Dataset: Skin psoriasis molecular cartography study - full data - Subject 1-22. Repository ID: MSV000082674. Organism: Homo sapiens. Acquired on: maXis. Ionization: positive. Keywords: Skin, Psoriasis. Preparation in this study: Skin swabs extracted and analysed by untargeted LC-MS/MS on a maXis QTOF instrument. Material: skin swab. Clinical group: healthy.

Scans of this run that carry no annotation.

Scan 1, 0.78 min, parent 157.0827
157.086 [999], 139.010 [103], 115.075 [85], 117.053 [59], 116.973 [36]

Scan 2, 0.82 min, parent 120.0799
120.079 [999], 120.007 [221], 119.090 [135], 120.168 [48]

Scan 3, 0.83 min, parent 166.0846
166.086 [999], 120.081 [976], 149.062 [84], 121.082 [61], 124.088 [51], 162.003 [39]

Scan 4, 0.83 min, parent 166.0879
166.086 [999], 120.081 [838], 84.960 [90], 121.080 [84], 143.998 [51], 162.002 [49], 149.057 [46], 142.969 [36], 149.966 [35]

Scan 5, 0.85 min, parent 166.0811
120.080 [999], 121.083 [120], 103.052 [109], 149.059 [57], 143.998 [53]

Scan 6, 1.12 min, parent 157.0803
157.083 [999], 125.003 [109], 125.085 [39]

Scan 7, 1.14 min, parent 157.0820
157.083 [999], 157.459 [15], 157.253 [13]

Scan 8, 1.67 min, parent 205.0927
188.068 [999], 189.069 [218], 146.058 [199], 180.013 [158], 160.075 [149], 161.061 [142], 144.090 [123]

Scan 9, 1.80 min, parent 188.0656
146.058 [999], 118.936 [794], 173.121 [671], 182.011 [588], 170.083 [575]

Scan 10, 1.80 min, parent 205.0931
188.072 [999], 205.093 [350], 146.061 [211], 189.075 [194], 159.091 [143], 170.059 [117], 187.100 [85], 130.063 [69], 161.086 [49]

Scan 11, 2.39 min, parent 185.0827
185.081 [999], 160.941 [181], 163.111 [181], 153.053 [146], 181.972 [128], 124.964 [114], 155.068 [114], 155.978 [114], 170.053 [107], 181.125 [94]

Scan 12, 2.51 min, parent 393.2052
393.208 [999], 227.111 [112], 176.105 [107], 307.145 [95], 195.100 [91], 345.156 [90], 297.039 [88], 375.044 [85], 328.877 [83], 304.139 [75]

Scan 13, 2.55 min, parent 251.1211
225.223 [999], 191.111 [688], 233.150 [432]

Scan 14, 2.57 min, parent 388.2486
371.225 [999], 388.247 [397], 372.228 [299], 207.141 [275], 213.065 [131], 302.894 [123], 245.020 [110], 327.192 [109], 373.233 [109], 372.263 [97]

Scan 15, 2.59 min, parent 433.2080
433.205 [999], 209.076 [98], 370.209 [56], 312.967 [49], 249.188 [47], 265.135 [39], 231.059 [35], 273.939 [35], 304.896 [30], 408.990 [29]

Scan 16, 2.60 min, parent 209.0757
209.080 [999], 190.989 [123], 133.097 [104], 163.122 [93], 107.086 [86]

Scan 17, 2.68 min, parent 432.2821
415.248 [999], 432.286 [274], 150.095 [120], 133.086 [112], 132.073 [102], 177.115 [100], 340.064 [98], 221.129 [85], 409.931 [80], 222.142 [75]

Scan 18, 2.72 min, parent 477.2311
477.235 [999], 267.087 [104], 299.157 [76], 334.019 [54]

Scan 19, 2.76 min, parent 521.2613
521.254 [999], 209.082 [60], 308.120 [48], 186.984 [37], 318.188 [35], 307.095 [33], 429.094 [32], 483.129 [32], 362.880 [27], 211.097 [26]

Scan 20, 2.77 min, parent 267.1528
267.152 [999], 232.133 [203], 183.009 [170], 226.112 [125], 208.082 [121], 121.107 [58]

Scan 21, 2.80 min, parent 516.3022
499.277 [999], 516.307 [649], 500.281 [380], 133.084 [243], 177.117 [174], 199.104 [168], 501.271 [163], 221.090 [117], 125.062 [107], 261.133 [105]

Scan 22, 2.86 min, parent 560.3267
543.298 [999], 560.321 [904], 544.301 [191], 117.091 [182], 177.014 [161], 288.932 [161], 99.044 [159], 379.176 [154], 169.081 [127], 287.074 [127]

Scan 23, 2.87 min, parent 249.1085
249.112 [999], 171.084 [171], 187.075 [118], 221.079 [97], 231.092 [80], 115.031 [78], 173.088 [77], 172.081 [73], 159.077 [57]

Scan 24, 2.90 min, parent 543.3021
543.303 [999], 306.169 [343], 411.220 [289], 438.237 [250], 181.055 [242], 133.084 [226], 257.139 [219], 305.158 [207], 111.040 [203], 379.145 [199]

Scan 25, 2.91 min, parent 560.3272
560.327 [999], 543.300 [748], 239.148 [323], 544.304 [265], 173.087 [199], 544.342 [177], 325.085 [162], 155.066 [150], 175.097 [140], 457.053 [140]

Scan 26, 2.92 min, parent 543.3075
543.301 [999], 181.056 [380], 167.071 [281], 217.103 [186], 89.056 [184], 219.097 [184], 358.922 [153], 155.078 [143], 500.287 [143], 177.115 [130]

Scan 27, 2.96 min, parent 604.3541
604.346 [999], 587.320 [365], 588.323 [218], 232.019 [210], 153.052 [208], 100.048 [191], 126.087 [165], 284.838 [162], 367.146 [160], 133.087 [155]

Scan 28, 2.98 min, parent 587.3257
587.332 [999], 544.321 [223], 133.084 [217], 99.041 [199], 584.301 [187], 513.138 [184], 210.077 [178], 470.145 [175], 375.195 [170], 322.994 [158]

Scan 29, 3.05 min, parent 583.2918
583.291 [999], 525.279 [128], 580.350 [108], 181.051 [93], 243.113 [80], 313.090 [74], 287.197 [66], 294.089 [66], 327.079 [58], 550.067 [58]

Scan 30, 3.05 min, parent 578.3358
578.339 [999], 561.322 [319], 191.089 [249], 344.156 [174], 133.090 [169], 473.247 [162], 147.062 [155], 181.056 [140], 505.128 [131], 337.126 [128]

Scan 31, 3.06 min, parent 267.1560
267.154 [999], 249.113 [368], 250.119 [51], 189.124 [36], 157.062 [31], 237.108 [28], 141.091 [26], 207.053 [25], 183.098 [24], 187.080 [23]

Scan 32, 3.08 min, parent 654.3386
654.331 [999], 589.127 [129], 293.084 [88], 563.134 [88], 233.029 [84], 302.073 [81], 301.025 [79], 370.997 [73], 553.131 [70], 571.800 [59]

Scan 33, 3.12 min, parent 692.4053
692.407 [999], 675.388 [154], 99.041 [149], 471.135 [132], 173.079 [126], 315.087 [124], 177.110 [122], 676.407 [101], 676.364 [93], 411.030 [92]

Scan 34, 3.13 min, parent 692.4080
692.415 [999], 675.381 [351], 133.084 [250], 175.096 [186], 87.046 [148], 675.275 [136], 269.158 [129], 177.119 [121], 547.244 [116], 432.901 [112]

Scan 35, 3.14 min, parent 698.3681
698.365 [999], 307.075 [78], 157.082 [62], 601.268 [60], 295.149 [55], 387.198 [54], 366.194 [51], 564.193 [51], 622.041 [51], 139.040 [50]

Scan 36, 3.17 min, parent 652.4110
652.418 [999], 635.393 [237], 133.088 [195], 89.061 [86], 636.407 [72], 177.106 [68], 327.194 [54], 221.139 [38], 283.186 [38], 309.188 [36]

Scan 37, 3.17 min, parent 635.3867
635.392 [999], 133.084 [384], 311.183 [289], 221.132 [269], 177.110 [231], 333.114 [221], 353.167 [194], 175.099 [190], 219.116 [190], 441.274 [180]

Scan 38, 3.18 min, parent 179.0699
150.013 [999], 163.045 [758], 135.056 [631], 152.076 [574], 147.046 [551], 137.111 [540], 161.054 [436], 158.003 [413]

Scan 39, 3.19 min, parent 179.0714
161.058 [999], 91.053 [649], 132.001 [340]

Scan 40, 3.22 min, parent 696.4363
696.444 [999], 177.108 [278], 679.418 [188], 487.288 [147], 309.199 [129], 365.044 [127], 237.948 [123], 173.056 [116], 242.882 [116], 650.134 [116]

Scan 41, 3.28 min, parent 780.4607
780.456 [999], 291.052 [391], 177.114 [316], 110.027 [297], 763.419 [283], 297.922 [278], 399.055 [250], 419.176 [250], 215.072 [236], 286.976 [236]

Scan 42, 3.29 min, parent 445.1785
393.211 [999], 278.904 [943], 353.096 [943], 391.207 [867], 205.026 [829], 223.067 [773], 181.045 [754], 378.995 [735], 407.180 [641], 443.225 [641]

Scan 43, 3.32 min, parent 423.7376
133.085 [999], 177.115 [515], 167.072 [374], 111.046 [359], 125.081 [297], 331.186 [286], 210.089 [259], 218.104 [252], 309.181 [236], 422.187 [229]

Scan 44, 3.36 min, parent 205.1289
205.129 [999], 178.115 [151], 169.990 [134], 196.129 [127], 200.000 [111], 168.004 [35]

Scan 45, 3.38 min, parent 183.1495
183.147 [999], 156.136 [779], 159.968 [350], 97.968 [284], 85.063 [191], 157.144 [117], 180.015 [102], 137.078 [82]

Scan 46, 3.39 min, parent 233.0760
233.079 [999], 210.956 [107], 120.078 [97], 139.110 [80], 208.952 [80], 190.988 [77], 147.013 [76], 175.074 [74], 196.973 [38]

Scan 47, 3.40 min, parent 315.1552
107.048 [999], 313.305 [243], 251.087 [227], 237.093 [215], 272.107 [193], 298.169 [190], 95.090 [168], 279.134 [162], 280.144 [146], 177.011 [140]

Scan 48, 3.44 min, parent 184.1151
184.113 [999], 161.096 [664], 166.118 [172], 162.093 [160], 179.107 [157], 165.090 [145], 181.126 [108], 159.968 [95], 163.114 [92]

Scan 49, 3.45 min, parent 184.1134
184.116 [999], 161.102 [426], 179.103 [301], 115.058 [201], 95.018 [197], 144.094 [176], 125.076 [168], 180.120 [125], 165.095 [121], 139.108 [119]

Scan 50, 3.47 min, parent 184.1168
184.115 [999], 161.096 [602], 177.976 [164], 159.973 [115], 101.041 [112], 125.099 [92], 162.114 [79], 163.113 [75], 179.980 [62], 178.979 [53]

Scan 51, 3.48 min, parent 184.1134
184.115 [999], 161.099 [923], 177.976 [205], 112.978 [159], 143.087 [136], 163.110 [129], 127.087 [122], 166.128 [112], 179.994 [107], 125.082 [101]

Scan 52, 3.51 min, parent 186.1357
163.114 [999], 181.123 [218], 164.121 [187], 167.111 [142], 94.074 [140], 182.052 [138], 99.058 [129], 145.099 [110], 163.945 [110], 183.136 [100]

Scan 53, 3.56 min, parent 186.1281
163.114 [999], 186.129 [746], 164.116 [247], 145.109 [182], 165.121 [88], 170.059 [88], 97.042 [81], 181.120 [67], 181.016 [61], 151.106 [48]

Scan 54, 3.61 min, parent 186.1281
163.113 [999], 181.125 [222], 107.050 [132], 146.115 [116], 168.079 [92], 145.102 [81], 164.120 [77], 162.097 [75], 127.090 [43]

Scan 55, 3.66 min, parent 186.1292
163.113 [999], 186.130 [448], 177.015 [187], 145.105 [182], 79.025 [158], 75.024 [129], 182.130 [118], 181.130 [114], 93.037 [79], 107.056 [69]

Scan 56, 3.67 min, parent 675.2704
313.093 [999], 151.037 [877], 181.050 [768], 169.049 [362], 327.165 [181], 323.129 [177], 343.099 [159], 344.107 [137], 314.095 [132], 295.082 [95]

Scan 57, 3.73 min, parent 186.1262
163.115 [999], 186.128 [828], 181.126 [601], 145.104 [191], 164.114 [130], 127.100 [118], 182.132 [90], 134.998 [82], 79.020 [77], 149.962 [69]

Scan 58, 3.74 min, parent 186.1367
163.115 [999], 181.127 [418], 97.049 [173], 89.043 [154], 167.977 [145], 164.110 [143], 182.124 [141], 108.055 [124], 167.070 [109], 169.081 [107]

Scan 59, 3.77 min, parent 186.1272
163.113 [999], 186.130 [605], 181.123 [267], 75.024 [164], 181.944 [128], 164.114 [110], 180.014 [99], 86.100 [40]

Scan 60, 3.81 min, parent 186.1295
186.130 [999], 163.113 [918], 164.117 [403], 181.124 [242], 145.105 [220], 93.040 [143], 99.063 [102], 134.014 [99], 121.068 [94], 127.096 [77]

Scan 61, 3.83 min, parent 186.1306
163.114 [999], 186.132 [541], 164.117 [143], 181.125 [142], 127.091 [62], 182.126 [46], 140.996 [43]

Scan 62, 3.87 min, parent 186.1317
163.114 [999], 186.130 [984], 181.126 [481], 107.053 [170], 145.102 [108], 127.095 [107], 181.951 [99], 95.022 [92], 164.119 [80], 161.095 [68]

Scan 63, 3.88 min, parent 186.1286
163.113 [999], 186.130 [710], 181.124 [227], 164.113 [117], 145.105 [81], 117.982 [58], 182.125 [46], 181.958 [43]

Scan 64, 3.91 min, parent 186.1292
163.114 [999], 186.129 [818], 181.123 [256], 145.104 [124], 164.118 [114], 162.100 [63], 125.099 [57], 79.020 [56], 128.103 [54], 125.061 [50]

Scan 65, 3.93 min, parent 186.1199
163.114 [999], 181.125 [590], 164.113 [156], 99.063 [84], 121.065 [83], 107.051 [75], 145.114 [70], 127.092 [66], 182.122 [66], 97.044 [64]

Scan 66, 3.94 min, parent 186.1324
163.114 [999], 186.129 [852], 145.104 [206], 181.122 [201], 164.119 [185], 146.111 [76], 182.125 [65], 121.068 [51], 162.003 [48], 127.092 [46]

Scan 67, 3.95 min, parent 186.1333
186.130 [999], 163.115 [913], 181.125 [572], 127.095 [197], 164.115 [173], 145.103 [84], 121.069 [55], 146.964 [48], 181.944 [48], 177.017 [41]

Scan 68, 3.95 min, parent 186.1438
163.113 [999], 181.122 [361], 145.104 [154], 164.118 [131], 121.064 [76], 79.023 [59], 127.091 [48], 97.045 [45], 108.056 [44], 111.044 [44]

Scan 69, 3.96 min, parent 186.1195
163.116 [999], 181.122 [469], 164.118 [155], 145.101 [97], 127.090 [83], 79.027 [72], 99.063 [62], 146.104 [47], 181.019 [46], 97.992 [43]

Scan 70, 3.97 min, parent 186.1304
186.130 [999], 163.114 [743], 181.124 [408], 145.100 [77], 182.127 [65], 127.093 [62], 99.061 [58], 128.945 [53], 157.083 [53], 125.031 [40]

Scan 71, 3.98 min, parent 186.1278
163.113 [999], 186.129 [567], 181.124 [224], 164.116 [159], 145.104 [91], 139.986 [56], 127.095 [54], 167.111 [52], 120.045 [51], 83.083 [50]

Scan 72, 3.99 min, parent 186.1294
163.115 [999], 186.130 [655], 181.126 [431], 164.116 [184], 145.105 [165], 95.013 [80], 127.094 [67], 182.126 [65], 128.952 [47]

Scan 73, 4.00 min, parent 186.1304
163.113 [999], 186.130 [855], 181.125 [256], 145.101 [250], 164.118 [174], 127.094 [129], 169.089 [63], 149.131 [43], 181.934 [43], 89.045 [42]

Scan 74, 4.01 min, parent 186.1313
163.113 [999], 186.130 [544], 181.124 [264], 145.105 [191], 164.113 [83], 127.096 [55], 99.061 [51], 75.027 [46]

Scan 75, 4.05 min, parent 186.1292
163.114 [999], 186.131 [388], 181.127 [345], 145.101 [188], 127.092 [96], 164.110 [70], 182.129 [64], 94.038 [59], 98.990 [55], 75.027 [54]

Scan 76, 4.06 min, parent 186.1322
186.130 [999], 163.114 [671], 181.125 [426], 145.105 [145], 182.127 [83], 127.093 [56], 181.008 [54], 164.110 [50], 180.019 [45], 167.030 [41]

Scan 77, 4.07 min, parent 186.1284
163.113 [999], 186.131 [899], 181.123 [527], 145.107 [161], 164.117 [138], 182.128 [61], 117.073 [49], 163.077 [47], 178.201 [45], 144.009 [41]

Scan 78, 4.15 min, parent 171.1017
97.032 [999], 99.042 [671], 125.099 [671], 107.084 [522]

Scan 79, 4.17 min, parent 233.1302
233.132 [999], 199.021 [164], 91.053 [138], 86.095 [130], 191.086 [121], 117.066 [113], 162.994 [113], 205.096 [113], 209.957 [113], 218.110 [104]

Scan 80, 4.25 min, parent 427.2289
427.230 [999], 211.098 [155], 180.075 [126], 238.147 [121], 278.141 [120], 133.083 [118], 292.190 [116], 425.246 [110], 277.145 [104], 267.122 [88]

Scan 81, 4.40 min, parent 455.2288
455.225 [999], 267.130 [164], 272.078 [78], 125.097 [73], 211.092 [69], 229.041 [54], 123.051 [49], 268.903 [48], 113.060 [47], 316.972 [47]

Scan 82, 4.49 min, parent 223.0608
223.064 [999], 207.033 [262], 159.968 [225], 220.018 [91], 190.962 [89], 206.112 [77], 163.147 [69], 201.961 [53], 209.027 [45]

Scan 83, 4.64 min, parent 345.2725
345.270 [999], 226.215 [500], 247.031 [273], 157.085 [166], 99.080 [155], 154.994 [149], 267.096 [146], 151.068 [135], 185.113 [127], 343.155 [119]

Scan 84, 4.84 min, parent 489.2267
105.069 [999], 249.113 [288], 489.225 [166], 106.073 [108], 119.048 [89], 369.170 [71]

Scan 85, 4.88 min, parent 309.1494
235.078 [999], 241.084 [503], 159.117 [496], 277.127 [468], 218.062 [412], 221.147 [398], 307.293 [384], 269.100 [370], 179.082 [356], 262.028 [349]

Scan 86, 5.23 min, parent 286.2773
268.260 [999], 270.265 [337], 269.268 [329], 250.260 [225], 177.165 [195], 286.276 [182], 223.200 [177], 151.003 [138]

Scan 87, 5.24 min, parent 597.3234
597.318 [999], 409.220 [335], 554.787 [154], 595.335 [149], 405.005 [137], 187.163 [133], 383.228 [131], 205.089 [126], 363.158 [115], 326.169 [110]

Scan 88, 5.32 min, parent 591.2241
247.058 [999], 137.057 [624], 189.087 [544], 591.222 [513], 327.159 [366], 201.053 [320], 205.044 [307], 191.103 [298], 325.158 [249], 175.112 [237]

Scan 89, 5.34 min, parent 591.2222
247.058 [999], 137.058 [577], 327.156 [467], 203.103 [446], 221.112 [315], 175.083 [270], 379.174 [235], 321.201 [225], 133.061 [214], 145.064 [214]

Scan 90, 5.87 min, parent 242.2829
242.282 [999], 183.181 [90], 115.075 [65], 202.064 [61], 212.115 [61], 197.899 [57]

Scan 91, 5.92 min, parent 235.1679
235.166 [999], 86.096 [184], 119.043 [107], 199.133 [103], 158.023 [95], 179.121 [84], 192.943 [77], 179.101 [73], 190.159 [68]

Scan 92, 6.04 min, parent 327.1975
327.193 [999], 91.054 [229], 231.079 [220], 130.082 [214], 236.138 [205], 213.055 [193], 195.054 [178], 267.142 [178], 269.170 [142], 171.008 [136]

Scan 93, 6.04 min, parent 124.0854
124.086 [999], 83.247 [41]

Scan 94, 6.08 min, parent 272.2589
272.261 [999], 270.311 [150], 255.229 [116], 231.150 [108], 235.203 [95], 197.071 [81], 253.143 [81], 211.208 [58], 254.229 [58]

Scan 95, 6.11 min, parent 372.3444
283.264 [999], 284.267 [305], 228.147 [96], 287.198 [83], 369.151 [79], 291.069 [56], 247.985 [54], 285.270 [52], 342.111 [50], 285.124 [46]

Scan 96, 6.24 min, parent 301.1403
301.143 [999], 165.971 [138], 243.100 [113], 207.068 [110], 126.134 [103], 249.139 [73], 241.065 [58], 281.261 [40]

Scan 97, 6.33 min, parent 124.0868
124.087 [999], 124.039 [317], 123.091 [154]

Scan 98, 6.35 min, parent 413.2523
333.300 [999], 151.095 [282], 133.086 [236], 334.303 [168], 87.044 [139], 97.098 [135], 411.191 [129], 210.087 [109], 284.938 [105], 199.149 [97]

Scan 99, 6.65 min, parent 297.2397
297.237 [999], 183.176 [177], 239.199 [174], 279.233 [152], 293.843 [141], 295.225 [130], 275.118 [110], 295.095 [94], 209.181 [75]

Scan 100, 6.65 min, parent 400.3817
311.293 [999], 400.377 [521], 296.299 [470], 167.029 [119], 312.301 [117], 241.151 [109], 140.069 [101], 303.296 [89], 296.229 [74], 290.134 [66]
